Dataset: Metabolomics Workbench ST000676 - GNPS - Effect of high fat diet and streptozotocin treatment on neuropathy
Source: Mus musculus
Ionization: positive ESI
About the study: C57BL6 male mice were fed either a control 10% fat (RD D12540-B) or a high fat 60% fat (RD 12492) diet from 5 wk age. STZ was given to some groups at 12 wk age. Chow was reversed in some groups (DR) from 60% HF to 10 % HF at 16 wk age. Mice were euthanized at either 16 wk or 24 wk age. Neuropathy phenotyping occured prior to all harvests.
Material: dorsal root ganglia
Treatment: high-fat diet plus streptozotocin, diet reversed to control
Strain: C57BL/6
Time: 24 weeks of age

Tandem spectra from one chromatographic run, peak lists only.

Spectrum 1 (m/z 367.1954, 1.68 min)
Vs (60-100%): 367.1952
M (5-25%): 88.1132 89.1162
W (0-5%): 59.0660 140.1385 149.0596 219.0668 231.0603 231.0734 259.0934 271.1004 284.1671 322.3053 349.3148

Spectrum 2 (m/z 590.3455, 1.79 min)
Vs (60-100%): 510.4386
S (25-60%): 493.4144 573.4029
M (5-25%): 88.1132 89.0613 133.0875 247.2146 283.1825 291.2322 473.2718 486.2060 530.1711 532.3312 573.3700

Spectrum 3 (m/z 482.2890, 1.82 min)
Vs (60-100%): 341.2710
M (5-25%): 339.2882 340.2914 465.3774
W (0-5%): 244.0595 282.2864 283.1765 464.3149

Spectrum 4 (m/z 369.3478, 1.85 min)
Vs (60-100%): 59.0620
S (25-60%): 301.1435
M (5-25%): 84.0793 88.1140 121.1075 251.0444 284.2406 323.1574 327.0792 351.1941
W (0-5%): 69.0698 85.0677 89.1108 237.1150

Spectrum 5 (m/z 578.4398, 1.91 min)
Vs (60-100%): 457.2021 518.2574
S (25-60%): 282.2788 300.2903 578.4433
M (5-25%): 475.2094
W (0-5%): 252.2656 264.2746 279.0880 301.1420 321.2068 517.1613 517.1890 517.2415

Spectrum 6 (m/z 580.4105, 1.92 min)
Vs (60-100%): 301.1405 302.1447
S (25-60%): 522.3532
M (5-25%): 184.0723 284.2947 302.3034 457.2031 518.2523 537.2521
W (0-5%): 164.0053 283.2826 459.2057 519.1520 520.2477

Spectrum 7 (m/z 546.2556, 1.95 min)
Vs (60-100%): 546.2581
M (5-25%): 268.2682 268.2990 457.1981 518.2696 529.3690
W (0-5%): 161.9618 179.9816 321.2197 403.2307 487.2738 503.1975 503.2207 518.2374

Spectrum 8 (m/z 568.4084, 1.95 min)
Vs (60-100%): 510.3564
M (5-25%): 184.0725 492.3466 568.4069
W (0-5%): 104.1076

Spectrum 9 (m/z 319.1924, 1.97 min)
Vs (60-100%): 319.1970
M (5-25%): 124.9883 133.0931 155.1429 302.2082
W (0-5%): 59.0628 97.0641 110.9721 124.1149 137.1264 154.9281 214.9574 272.2491 302.2413

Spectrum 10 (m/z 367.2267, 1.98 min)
Vs (60-100%): 88.1131
S (25-60%): 89.1165 184.0707 367.2280
M (5-25%): 135.0790 149.0554 203.1402 268.2362 322.3163
W (0-5%): 55.0584 107.0538 149.0668 255.1438 301.1500

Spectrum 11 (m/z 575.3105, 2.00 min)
Vs (60-100%): 280.1646 575.3151
S (25-60%): 149.0205 279.1533 297.2300
M (5-25%): 59.0641 149.0337 150.0318 205.0817 206.0874 279.1657 516.1852 517.3611 573.4653

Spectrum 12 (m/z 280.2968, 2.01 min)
Vs (60-100%): 149.0231 150.0263
M (5-25%): 121.0282 205.0862 206.0891 280.2992
W (0-5%): 93.0333 122.0319

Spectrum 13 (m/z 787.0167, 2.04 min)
Vs (60-100%): 532.3358
M (5-25%): 473.2603 787.0125
W (0-5%): 104.1084 533.3281 533.3553

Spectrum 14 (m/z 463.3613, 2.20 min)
Vs (60-100%): 463.3647
S (25-60%): 88.1119
M (5-25%): 59.0627 301.1294 345.2064 380.1698 403.1747 446.1122 446.1338
W (0-5%): 207.0256 223.0679 281.0524 413.2296 445.3843

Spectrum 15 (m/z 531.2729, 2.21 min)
Vs (60-100%): 531.2785
S (25-60%): 119.0862
M (5-25%): 133.0650 263.1236 397.1982
W (0-5%): 235.1482 237.1649 243.0941 263.1329 263.1398 307.1180 411.1879 427.2564 472.3063

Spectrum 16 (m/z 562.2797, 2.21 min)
Vs (60-100%): 441.2064 502.2606
W (0-5%): 161.9605 284.2832 284.3260 379.2594 459.2032 459.2281 501.1742 501.2105 503.2586 524.2248 524.2507

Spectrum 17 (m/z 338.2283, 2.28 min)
Vs (60-100%): 59.0626
S (25-60%): 60.0820 278.2813
M (5-25%): 60.0655 149.0192 218.1797 279.0898 279.1523 280.0976 280.2174 296.1989 303.2743 320.2836 321.2753

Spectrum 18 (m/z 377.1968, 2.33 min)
Vs (60-100%): 256.9639
S (25-60%): 295.1982
M (5-25%): 98.9739 133.0850 169.0877 175.1108 217.0527 261.0383 295.1852 317.0320
W (0-5%): 59.0646 135.0789 154.9335 157.1046

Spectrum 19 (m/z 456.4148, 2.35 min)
Vs (60-100%): 295.1945 456.4177
S (25-60%): 355.2196 398.3629
M (5-25%): 59.0651 175.1285 355.2534 380.3741 396.2411 396.2689 415.2254 421.2814
W (0-5%): 344.9509 344.9657

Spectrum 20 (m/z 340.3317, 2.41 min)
Vs (60-100%): 59.0632 282.2797
M (5-25%): 83.0836 322.3498 323.2040
W (0-5%): 88.1134 102.0916 123.1156 257.9639 266.2965 322.2794 323.2361 323.2792 323.2985

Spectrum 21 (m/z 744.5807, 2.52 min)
Vs (60-100%): 744.5817
M (5-25%): 727.5557
W (0-5%): 89.0644 257.2436 301.2678 461.1382 477.3888 535.4078 535.4248 629.5286 629.5698 639.5072 684.2593 684.4300

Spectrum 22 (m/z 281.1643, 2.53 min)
Vs (60-100%): 150.0254 151.0282
S (25-60%): 149.0236 281.1641
M (5-25%): 205.0877 206.0898 207.0902
W (0-5%): 57.0738 93.0339 121.0262 122.0307 123.0315

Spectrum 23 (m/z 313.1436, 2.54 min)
Vs (60-100%): 91.0546 149.0230
S (25-60%): 205.0828 313.1456
M (5-25%): 295.2896
W (0-5%): 91.0971 170.1075 173.0972 183.0605 239.0759 257.2592 263.2233 296.2080 296.2626

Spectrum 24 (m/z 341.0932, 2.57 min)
Vs (60-100%): 341.0966
M (5-25%): 152.0637 165.0643 228.0938 229.0462 296.2912 323.1953 324.2187
W (0-5%): 123.1136 240.1305 247.0484 265.0598 281.2508 324.2556

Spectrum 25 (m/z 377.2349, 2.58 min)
Vs (60-100%): 256.9657
M (5-25%): 217.0581 261.0439 317.0060 336.1853 342.3091
W (0-5%): 98.9764 126.0960 160.9936 198.9956 257.9694 317.0216 336.1714 336.2128

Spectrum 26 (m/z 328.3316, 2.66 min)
Vs (60-100%): 59.0628 310.3107 328.3281
M (5-25%): 270.2754 280.3007 292.2956 311.2933
W (0-5%): 95.0848 153.0718 268.2797 270.2932 275.2787 293.2013 311.2598

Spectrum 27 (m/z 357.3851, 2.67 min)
Vs (60-100%): 88.1130 357.3904
S (25-60%): 339.3813
M (5-25%): 270.2819 339.3406 340.3632 341.0850
W (0-5%): 59.0618 102.1256 213.1383 298.2914 316.1856 322.2635 341.0990

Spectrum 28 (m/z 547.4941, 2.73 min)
Vs (60-100%): 547.4894
S (25-60%): 460.3948
M (5-25%): 88.1114 268.2955 269.1322 269.2939 269.3116
W (0-5%): 143.1477 181.0434 269.2181 292.1893 292.2170 512.4138

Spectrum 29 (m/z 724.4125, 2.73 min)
Vs (60-100%): 724.4055
M (5-25%): 88.1113 715.9568
W (0-5%): 88.1200 715.9341

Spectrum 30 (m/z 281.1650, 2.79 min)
Vs (60-100%): 150.0261 151.0282
S (25-60%): 149.0233 281.1667
M (5-25%): 206.0892 207.0898
W (0-5%): 93.0319 121.0251 122.0312 123.0334 198.0938 203.0450 205.0859 239.1612

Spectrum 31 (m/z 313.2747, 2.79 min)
Vs (60-100%): 91.0551 149.0227
M (5-25%): 205.0858
W (0-5%): 109.1037 170.0874 181.0822 229.1086 230.0967 239.0759 267.2643 268.2772 271.9380 277.0404 295.2177

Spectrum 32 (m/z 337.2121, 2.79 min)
Vs (60-100%): 59.0629 337.2140
W (0-5%): 123.1153 216.9433 219.0815 279.0963 279.1942 310.3231 319.2264

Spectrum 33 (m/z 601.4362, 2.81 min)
Vs (60-100%): 481.2139
S (25-60%): 416.2531 592.9420
M (5-25%): 89.0658 415.2875

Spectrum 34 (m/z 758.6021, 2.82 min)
Vs (60-100%): 758.5909
M (5-25%): 213.2307 741.4272
W (0-5%): 71.0838 184.0695 184.0843 257.2253 257.2448 301.2957 491.3746 741.4010 741.5701

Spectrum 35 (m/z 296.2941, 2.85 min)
Vs (60-100%): 149.0229
S (25-60%): 296.2953
M (5-25%): 205.0849 279.1596
W (0-5%): 121.0284 278.2840

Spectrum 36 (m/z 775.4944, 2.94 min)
Vs (60-100%): 766.9812 775.4959
W (0-5%): 165.0925 247.2182 291.2303 339.2960 632.3381 695.4072 697.3517 703.9235 715.3528 715.4685 767.4802 767.5015

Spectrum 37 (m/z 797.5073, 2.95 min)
Vs (60-100%): 788.9946 797.5102
M (5-25%): 789.4901
W (0-5%): 247.2065 256.3022 554.2632 671.3076 693.2598 717.4031 725.9077 737.1769 737.1923 753.6274 789.5174

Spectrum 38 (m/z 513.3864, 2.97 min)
Vs (60-100%): 240.2322
S (25-60%): 133.0860 256.3007 453.1996 453.2342
M (5-25%): 257.3038 327.2019 328.2224 384.2353 392.7397 477.2603 495.2793 496.2816 496.3794

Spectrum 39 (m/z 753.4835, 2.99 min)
Vs (60-100%): 744.9688 753.4813
M (5-25%): 681.9029 745.4733
W (0-5%): 177.1125 209.1173 247.2074 257.3023 291.2264 301.1005 568.8309 609.2906 673.3903 741.4264

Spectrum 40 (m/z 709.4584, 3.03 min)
Vs (60-100%): 700.9432 709.4555
W (0-5%): 209.1136 247.2127 256.3011 273.2245 291.2292 546.8260 637.8568 637.8901 647.1360 692.4357 697.3564 701.4387

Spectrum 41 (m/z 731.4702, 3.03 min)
Vs (60-100%): 722.9573 731.4678
W (0-5%): 71.0913 184.0697 247.2063 256.3086 257.3031 291.2333 335.2552 389.1597 659.8796 659.8982 714.4166 723.4577

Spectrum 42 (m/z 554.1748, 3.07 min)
Vs (60-100%): 355.0707 371.1002
S (25-60%): 554.1763
M (5-25%): 207.0285 223.0620 266.9999 281.0479 297.0775 537.1500 537.4365
W (0-5%): 341.0132 429.1105 445.1221 494.2430

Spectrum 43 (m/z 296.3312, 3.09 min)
Vs (60-100%): 149.0235
S (25-60%): 296.3317
M (5-25%): 205.0862 279.1591
W (0-5%): 121.0276

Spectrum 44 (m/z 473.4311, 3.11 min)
Vs (60-100%): 473.4292
S (25-60%): 59.0627 88.1133
M (5-25%): 282.3208 301.1404 353.1755 361.1510 361.1909 368.9743 413.2772 414.2545 417.2663 455.3617
W (0-5%): 438.3497

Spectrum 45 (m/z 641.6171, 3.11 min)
Vs (60-100%): 256.3019
M (5-25%): 641.6201
W (0-5%): 59.0651 296.3260 363.2745 363.3068 581.2891

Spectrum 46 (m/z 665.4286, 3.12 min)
Vs (60-100%): 656.9167 665.4291
M (5-25%): 291.2330
W (0-5%): 85.1027 121.0634 147.0839 209.1142 247.2055 522.2651 527.2183 550.4894 585.3358 593.8406 657.4227

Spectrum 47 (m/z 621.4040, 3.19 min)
Vs (60-100%): 612.8909 621.4000
M (5-25%): 343.3815 561.1857
W (0-5%): 71.0861 121.0657 175.1124 291.2264 342.3735 541.2458 549.8176 558.3615 561.1205 613.3875

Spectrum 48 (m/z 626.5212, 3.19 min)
Vs (60-100%): 626.5140
M (5-25%): 175.1326 213.2231 282.3186 301.1411 301.2715 348.2885 359.3211 432.4081 433.3892 433.4066 609.3347 609.3958 609.4780

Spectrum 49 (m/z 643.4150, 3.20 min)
Vs (60-100%): 634.9022 643.4206
M (5-25%): 365.1320 571.8381 635.4102
W (0-5%): 85.1020 89.0617 121.0648 247.2017 291.2380 301.1366 335.2496 583.1798 635.3988

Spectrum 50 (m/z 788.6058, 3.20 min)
Vs (60-100%): 443.2695 444.2721 728.5425
S (25-60%): 309.2104 603.5366
M (5-25%): 184.0749 310.2127 383.2469 384.2538 401.2594 635.4859 636.5002 654.5027 771.5765

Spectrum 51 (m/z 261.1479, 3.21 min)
Vs (60-100%): 98.9739 158.9942
S (25-60%): 99.9807 140.0004 159.9955 201.0683
M (5-25%): 147.1027 159.0276 160.0366 219.0862
W (0-5%): 113.0593 124.0885

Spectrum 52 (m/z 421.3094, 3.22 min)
Vs (60-100%): 59.0620 339.2008 339.2119
S (25-60%): 326.0484 386.3456
M (5-25%): 140.1480 149.0301 198.9505 201.1184 326.0343 338.2108 361.1491 361.1759 363.2336

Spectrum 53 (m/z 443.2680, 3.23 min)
Vs (60-100%): 309.2090 443.2680
S (25-60%): 323.2267
M (5-25%): 383.2486
W (0-5%): 131.0016 301.1438 308.2241 324.2380 341.2484 365.2442

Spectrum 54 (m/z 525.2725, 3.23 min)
Vs (60-100%): 465.2495
S (25-60%): 405.2325 525.2714
M (5-25%): 367.2757 391.2127
W (0-5%): 59.0608 213.0047 301.1362 321.1797 340.2984 405.2105 508.4181

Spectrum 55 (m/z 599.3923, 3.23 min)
Vs (60-100%): 590.8746 599.3889
M (5-25%): 219.1771 220.1772 255.0451 527.7915
W (0-5%): 71.0852 165.0879 221.1604 291.2259 291.2367 301.1476 481.2254 483.1989

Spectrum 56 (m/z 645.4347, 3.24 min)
Vs (60-100%): 301.1412
M (5-25%): 367.2820 645.4332
W (0-5%): 301.0848

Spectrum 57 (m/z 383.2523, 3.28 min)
Vs (60-100%): 301.1411 323.2256
S (25-60%): 383.2519
M (5-25%): 309.2054 365.3277 365.3920
W (0-5%): 59.0631 81.0710 95.0847 157.1017 301.1734 324.2291 365.3690 366.3599

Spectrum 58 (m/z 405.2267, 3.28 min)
Vs (60-100%): 323.2315
S (25-60%): 387.3184 387.3351
M (5-25%): 59.0602 127.0975 175.1049 189.1600 322.1789 323.2171 341.2304 364.2495 388.2398 388.3322
W (0-5%): 345.2325

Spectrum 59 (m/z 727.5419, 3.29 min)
Vs (60-100%): 667.5277
S (25-60%): 342.3770 727.5349
M (5-25%): 309.2041 323.2083 443.2693 607.4934 667.4863
W (0-5%): 309.2190

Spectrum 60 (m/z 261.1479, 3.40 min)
Vs (60-100%): 98.9745
S (25-60%): 99.9789 158.9944 159.0309 160.0006
M (5-25%): 133.1011 140.0031 141.0054 160.0349 200.0673 201.0265 201.0626 201.1298 226.1316

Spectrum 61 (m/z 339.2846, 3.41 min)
Vs (60-100%): 339.2893
M (5-25%): 59.0623 158.9934 256.9646
W (0-5%): 60.0850 98.9752 102.1302 114.9631 210.0859 219.0150 256.1275 279.0464 283.1745 321.3247

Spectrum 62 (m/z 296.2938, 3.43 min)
Vs (60-100%): 149.0227
M (5-25%): 205.0841 279.1575 296.2945
W (0-5%): 121.0282

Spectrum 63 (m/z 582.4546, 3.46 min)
Vs (60-100%): 270.3147
M (5-25%): 285.2835 397.3724 565.4811
W (0-5%): 256.2910 299.3213 303.1522 313.3321 410.3646 431.3784 431.3968 477.3263 524.4598 564.3875

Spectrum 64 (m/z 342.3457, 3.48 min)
Vs (60-100%): 301.1421
M (5-25%): 59.0627 284.2982 324.3502
W (0-5%): 240.9839 282.3130 324.3268 324.3704 325.3097

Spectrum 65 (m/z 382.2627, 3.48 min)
Vs (60-100%): 354.3710
S (25-60%): 324.3244
M (5-25%): 59.0639 102.1259 103.1321 239.0645 243.1629 294.2844 322.2316 322.2491 364.3769 365.2943 365.3367 365.3567

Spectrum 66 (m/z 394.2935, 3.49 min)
Vs (60-100%): 394.2921
S (25-60%): 149.0236 150.0247 151.0287 377.2585
M (5-25%): 71.0876 116.1443 152.0304 169.0416 281.1765 377.2166
W (0-5%): 168.0357 377.2966 377.3358

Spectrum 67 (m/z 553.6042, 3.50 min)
Vs (60-100%): 270.3154
M (5-25%): 184.0726 493.2596 535.4005
W (0-5%): 59.0627 59.0709 476.3270 495.2481 495.4970

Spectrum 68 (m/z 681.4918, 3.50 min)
Vs (60-100%): 664.4581
S (25-60%): 681.4948
M (5-25%): 496.2738 552.3339 608.3893 608.4045
W (0-5%): 133.0845 177.1060 270.3368 397.2957 495.2889 496.2538 552.3432 621.2631

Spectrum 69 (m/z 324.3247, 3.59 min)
Vs (60-100%): 324.3258
M (5-25%): 149.0227 205.0856 279.1589
W (0-5%): 69.0692 139.0114 223.1090 242.2482 263.9856 279.0931 282.1819 289.1666 306.3200 307.2520

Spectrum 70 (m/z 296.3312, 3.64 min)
Vs (60-100%): 149.0232 296.3314
M (5-25%): 205.0845 279.1587
W (0-5%): 55.0572 69.0715 83.0863 97.1018 121.0285

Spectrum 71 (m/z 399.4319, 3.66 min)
Vs (60-100%): 102.1285 298.3096
S (25-60%): 364.3319 382.3377 399.4344
M (5-25%): 175.0170 256.9638 299.1635 317.1170 318.3212 336.3349 338.9798 346.3183 381.3174

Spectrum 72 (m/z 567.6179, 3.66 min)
Vs (60-100%): 270.2793 270.3148 298.3067
M (5-25%): 284.2902
W (0-5%): 298.3531 298.3738 523.3644

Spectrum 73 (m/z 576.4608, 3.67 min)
Vs (60-100%): 298.3097
M (5-25%): 149.0232 205.0839 279.1601 298.3453
W (0-5%): 279.0894

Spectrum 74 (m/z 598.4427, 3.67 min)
Vs (60-100%): 301.1400
M (5-25%): 299.3134 300.3172
W (0-5%): 298.3189 301.3066 320.2908 320.3113 538.2920

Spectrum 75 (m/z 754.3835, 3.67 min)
Vs (60-100%): 754.3815
M (5-25%): 457.2764
W (0-5%): 298.3024 298.3217 298.3486 413.2518 414.2779 457.3026 692.1674 736.4182

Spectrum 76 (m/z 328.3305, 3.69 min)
Vs (60-100%): 328.3266
S (25-60%): 59.0625 311.2985
M (5-25%): 270.2864 283.2670 296.2943 310.3095 310.3464 311.2103 311.2585
W (0-5%): 98.9841 135.1167 293.2173 311.2295

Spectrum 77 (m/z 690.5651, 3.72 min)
Vs (60-100%): 690.5662
M (5-25%): 298.3442 299.3495 300.3538
W (0-5%): 149.0231 298.3126 299.3179 300.3152 393.2900 413.2647 575.4998 630.5473 655.4772 673.3876

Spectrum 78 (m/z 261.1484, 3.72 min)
Vs (60-100%): 98.9764
S (25-60%): 107.0486 135.0799 159.0344 159.9984 201.0698
M (5-25%): 99.9805 140.0020 141.0042 163.1091 177.1233 201.1019

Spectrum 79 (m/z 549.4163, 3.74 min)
Vs (60-100%): 489.2495 549.4157
S (25-60%): 270.3162 271.3203 317.1086 540.9017
M (5-25%): 204.9731 270.2873 271.2853 377.1282 531.4948 541.4001
W (0-5%): 177.1121 377.1580

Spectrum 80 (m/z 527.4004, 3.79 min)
Vs (60-100%): 527.4054
S (25-60%): 518.8860
M (5-25%): 440.2924
W (0-5%): 89.0598 117.0857

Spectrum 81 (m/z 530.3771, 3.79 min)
Vs (60-100%): 530.3732
M (5-25%): 58.0685 140.1445 417.2984 473.9300 474.4252
W (0-5%): 74.0989 74.1059 121.1003 473.9055

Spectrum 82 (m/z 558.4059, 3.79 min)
Vs (60-100%): 558.4089
M (5-25%): 102.1273 401.2285
W (0-5%): 60.0819 101.1125 457.2957

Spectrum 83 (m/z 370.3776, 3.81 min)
Vs (60-100%): 370.3796
M (5-25%): 59.0640 312.3250 352.3591 352.3958
W (0-5%): 57.0790 58.0702 311.2159 325.3257 335.3253 352.2139 353.2318 353.3339 353.3490

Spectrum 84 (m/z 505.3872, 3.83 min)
Vs (60-100%): 505.3932
S (25-60%): 496.8908
M (5-25%): 89.0556 115.0862 133.0859 149.0291
W (0-5%): 124.0955

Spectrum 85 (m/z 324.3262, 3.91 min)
Vs (60-100%): 324.3267
M (5-25%): 149.0221 279.1601
W (0-5%): 55.0577 86.0965 109.1023 153.0970 205.0856 222.1204 223.1065 282.1738 282.3129 289.1706 307.2576

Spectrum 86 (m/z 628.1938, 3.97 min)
Vs (60-100%): 355.0680 371.1023 628.1934
S (25-60%): 223.0648 445.1165
M (5-25%): 266.9967 272.2980 281.0529 297.0758 341.0190 429.0814 453.3455 453.3860 593.1479

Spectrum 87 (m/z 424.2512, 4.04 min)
Vs (60-100%): 136.9709 182.9775 407.2247
S (25-60%): 164.9676 295.1023
M (5-25%): 133.0843 239.1493 284.3400 303.9640 365.3513 366.3542 406.3605 407.3095 407.3459

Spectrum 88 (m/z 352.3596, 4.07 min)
Vs (60-100%): 352.3577
S (25-60%): 74.0988
M (5-25%): 334.3200
W (0-5%): 57.0733 81.0718 155.1163 227.0975 268.2550 279.0905 282.1678 294.3157 324.3345 334.2953 335.2030

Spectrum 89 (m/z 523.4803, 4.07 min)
Vs (60-100%): 284.3348
M (5-25%): 132.1381 240.1657 285.3294 285.3487 312.2968
W (0-5%): 59.0659 463.3124 465.4202

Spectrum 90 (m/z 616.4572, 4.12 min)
Vs (60-100%): 616.4620
S (25-60%): 284.3358 338.3476
M (5-25%): 88.1125 279.1612 284.3228 338.3759 416.3342 581.4657
W (0-5%): 149.0260 205.0858 469.3434 529.3336 581.4313

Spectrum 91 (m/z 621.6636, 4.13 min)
Vs (60-100%): 284.3316
S (25-60%): 338.3418 621.6655
W (0-5%): 285.3328
